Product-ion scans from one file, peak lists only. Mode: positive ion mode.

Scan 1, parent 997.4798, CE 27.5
**large** 91.0549	93.0705	105.0703	108.0814	110.0967	119.0859	131.0857	138.0913	143.0853	166.0866	173.1327	191.1430	239.1175	251.1181	253.1340	263.1175	265.1334	267.1130	279.1127	281.1284	309.1230	311.1395	327.1335	341.1507	369.1452	453.1661	471.1773	594.2452	618.2463	624.2555	636.2554	654.2661	725.3156	753.3112	789.3320	814.3895

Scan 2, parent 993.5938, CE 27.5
**large** 86.0971	184.0734	518.3245
**medium** 125.0000
**small** 71.0737	104.1075

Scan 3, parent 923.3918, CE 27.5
**large** 96.0813	108.0812	110.0969	120.0812	136.0757	138.0914	166.0865	225.1023	227.1177	239.1181	251.1177	253.0975	253.1335	265.1338	267.1131	279.1131	281.1286	285.1228	293.1282	299.1389	309.1233	311.1391	327.1339	341.1501	369.1440	453.1644	492.2133	606.2432	613.2661	618.2428	624.2557	636.2557	725.3182	753.3135	755.2902	891.3670

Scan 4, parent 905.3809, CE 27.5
**large** 96.0813	108.0811	110.0968	120.0811	138.0913	166.0864	225.1027	239.1178	251.1177	253.1335	265.1335	267.1126	279.1125	281.1280	285.1231	293.1282	309.1228	311.1386	327.1336	341.1503	369.1447	371.1602	453.1646	471.1763	492.2126	588.2350	594.2449	606.2455	618.2449	624.2551	636.2557	707.3056	721.2853	725.3187	753.3131	771.3240

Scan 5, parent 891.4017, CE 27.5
**large** 96.0814	108.0813	110.0969	120.0810	136.0758	138.0914	166.0865	225.1023	239.1178	251.1178	253.1338	263.1182	265.1334	267.1130	279.1126	281.1288	285.1237	293.1274	299.1398	309.1235	311.1391	327.1342	341.1498	369.1447	453.1637	471.1764	492.2136	588.2340	594.2446	606.2456	618.2446	624.2549	636.2556	707.3079	725.3183	753.3126

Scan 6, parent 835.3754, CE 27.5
**large** 96.0813	108.0812	110.0969	120.0811	138.0913	166.0865	225.1022	239.1176	251.1178	253.0974	253.1335	263.1178	265.1335	267.1130	279.1131	281.1285	285.1235	293.1278	299.1392	309.1231	311.1390	327.1342	341.1493	369.1449	453.1659	471.1757	588.2338	594.2444	606.2455	618.2435	624.2551	636.2546	682.2969	707.3055	725.3174	753.3126

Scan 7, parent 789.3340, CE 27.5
**large** 96.0813	108.0812	110.0967	120.0810	138.0913	166.0863	225.1021	239.1177	251.1178	253.0971	253.1335	263.1179	265.1334	267.1129	279.1125	281.1283	285.1232	309.1233	311.1388	327.1340	341.1495	369.1445	371.1602	435.1556	453.1656	471.1760	480.2137	492.2129	588.2341	594.2439	600.2339	606.2455	618.2436	624.2554	636.2551	725.3168

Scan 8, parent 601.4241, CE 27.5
**large** 67.0549	81.0707	91.0550	93.0703	95.0861	105.0701	107.0856	109.0654	119.0857	121.1016	123.0805	131.0848	133.1013	145.1008	157.1015	159.1173	165.0910	169.1009	171.1171	195.1176	221.1530	531.1406	601.4230

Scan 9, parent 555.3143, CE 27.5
**large** 555.3137
**small** 55.0550	67.0551	69.0706	79.0549	81.0705	91.0550	93.0705	95.0497	95.0859	105.0704	107.0860	109.1016	119.0859	203.0528	259.0794	275.2010	393.2623	511.3260	537.3041

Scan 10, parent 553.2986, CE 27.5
**large** 553.2981
**small** 67.0548	91.0548	184.0736	203.0536	259.0792	317.1967	331.1008	391.2464	483.2200	535.2779

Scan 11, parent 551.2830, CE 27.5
**large** 551.2828
**small** 67.0550	79.0549	85.0288	86.0971	93.0703	109.1016	119.0860	127.0395	137.0596	177.0549	184.0731	203.0534	259.0798	303.0488	333.1923	389.2298

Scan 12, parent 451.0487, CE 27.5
**large** 451.0486
**small** 182.9113	274.1615	391.0292

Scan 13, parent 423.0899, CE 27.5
**large** 423.0897
**small** 172.0427	243.0262	261.0368	271.8452

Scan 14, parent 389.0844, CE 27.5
**large** 389.0840
**medium** 345.0941
**small** 50.9086	51.0210	67.9597	84.0813	85.0292	86.0967	93.9820	116.0705	353.3790	360.8412	382.2640

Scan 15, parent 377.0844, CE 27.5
**large** 377.0846
**medium** 333.0956
**small** 51.9528	69.0342	70.9821	70.9858	84.0815	85.0288	129.0544

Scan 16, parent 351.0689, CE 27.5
**large** 351.0692
**small** 67.0547	85.0290	121.0169	124.0837	133.0168	217.0023	249.0283

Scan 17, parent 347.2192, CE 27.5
**large** 347.2197
**small** 57.0153	57.0709	70.0659	81.0704	91.0550	93.0705	95.0858	149.0233	180.1802	192.1956	193.0498	258.2634	285.2986

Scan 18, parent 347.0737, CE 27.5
**large** 347.0724
**medium** 66.9528	69.0341	70.0659	82.0655	84.0814	85.0291	86.0972	97.0114	97.0290	106.0738	119.0855	129.0698	129.1021	143.0865	161.0302	166.0492	173.0298	187.0621	190.0957	208.1050	210.9756	324.8280	329.1208

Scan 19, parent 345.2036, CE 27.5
**large** 345.2037
**small** 56.9656	67.0548	81.0708	133.1017	152.9996	163.0393	193.0503	266.1590	284.2957	303.1015	313.0314	313.1510

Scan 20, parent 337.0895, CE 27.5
**large** 337.0895
**small** 69.9973	133.0514	334.7123

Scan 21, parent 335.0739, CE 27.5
**large** 335.0735
**medium** 70.0377
**small** 51.6648	68.5448	70.0335	70.6985	71.3277	281.6301

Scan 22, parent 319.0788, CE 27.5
**large** 319.0758
**medium** 94.9301	147.1183	180.9879	213.0535

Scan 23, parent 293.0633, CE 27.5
**large** 293.0633
**medium** 69.5043	69.5086	98.2086
**small** 161.0301	173.0297	204.7345

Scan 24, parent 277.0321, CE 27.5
**large** 277.0316
**medium** 84.0814	90.0293	187.9647	199.0750

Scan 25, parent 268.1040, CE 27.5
**large** 136.0619
**medium** 268.1042

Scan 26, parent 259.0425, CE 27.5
**large** 259.0424
**small** 55.0552	56.9657	57.0341	66.0508	68.0317	71.0497	84.0813	85.0291	87.9721	95.0863	97.0288	111.0556	116.9853	129.1020	137.0599	163.0391	192.9353	194.9856	213.0556	237.0250	241.1561

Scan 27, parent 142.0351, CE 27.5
**large** 82.9101	119.0194	137.0298	138.1592	142.0352

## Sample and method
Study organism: Musa balbisiana
Acquired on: Q Exactive
Title: Reference metabolome of Musa balbisiana, several tissues, redundant spectra removed
